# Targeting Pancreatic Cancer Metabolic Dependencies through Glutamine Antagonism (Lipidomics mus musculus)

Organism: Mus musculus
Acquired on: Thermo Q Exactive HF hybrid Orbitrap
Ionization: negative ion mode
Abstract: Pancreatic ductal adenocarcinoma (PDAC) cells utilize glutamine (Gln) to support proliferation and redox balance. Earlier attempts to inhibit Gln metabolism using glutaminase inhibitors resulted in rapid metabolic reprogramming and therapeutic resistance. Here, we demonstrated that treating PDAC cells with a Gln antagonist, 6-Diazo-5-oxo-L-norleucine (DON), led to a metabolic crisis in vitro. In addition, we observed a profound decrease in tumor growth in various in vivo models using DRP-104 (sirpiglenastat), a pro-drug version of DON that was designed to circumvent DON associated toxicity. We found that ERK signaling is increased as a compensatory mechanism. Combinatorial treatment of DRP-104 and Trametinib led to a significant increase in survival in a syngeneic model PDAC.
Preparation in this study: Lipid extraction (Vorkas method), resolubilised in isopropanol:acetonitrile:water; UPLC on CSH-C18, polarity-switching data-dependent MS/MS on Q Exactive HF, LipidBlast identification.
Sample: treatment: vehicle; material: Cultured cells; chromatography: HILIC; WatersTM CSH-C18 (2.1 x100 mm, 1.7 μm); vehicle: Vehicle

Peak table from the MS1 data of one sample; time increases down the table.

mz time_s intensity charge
732.6645 975 4.5e4 1
681.5096 975 4.5e4 1
655.5525 975 4.4e4 1
648.6314 975 4.3e4 1
645.5325 975 2.5e4 1
854.5838 975 2.2e4 -
691.5377 975 2.0e4 1
695.5843 975 1.5e4 1
787.5569 975 1.3e4 -
653.5738 975 8.9e3 -
729.5647 975 7.8e3 -
784.6238 976 3.5e4 1
740.6423 976 1.8e4 -
583.2460 976 8.2e3 -
555.2144 976 6.4e3 -
755.6531 978 1.6e4 1
831.5425 978 1.1e4 1
720.6523 979 4.8e4 1
737.6426 979 3.8e4 1
696.6077 979 2.8e4 -
734.6685 979 1.8e4 1
752.6789 979 1.3e4 1
728.6340 979 6.1e3 -
726.6631 980 4.7e4 1
1345.9191 980 3.7e4 1
702.6185 980 3.7e4 1
1421.9501 980 9.8e3 1
477.4679 980 7.4e3 -
930.6010 980 6.4e3 -
786.6397 982 4.7e4 1
930.7190 982 2.3e4 1
1393.9164 982 1.6e4 1
691.5894 982 1.1e4 -
868.6380 982 1.0e4 -
724.6474 982 8.4e3 -
703.5683 983 2.7e4 1
634.6152 983 2.6e4 -
759.6477 983 1.1e4 -
727.6219 983 9.5e3 -
1397.9505 984 4.8e4 1
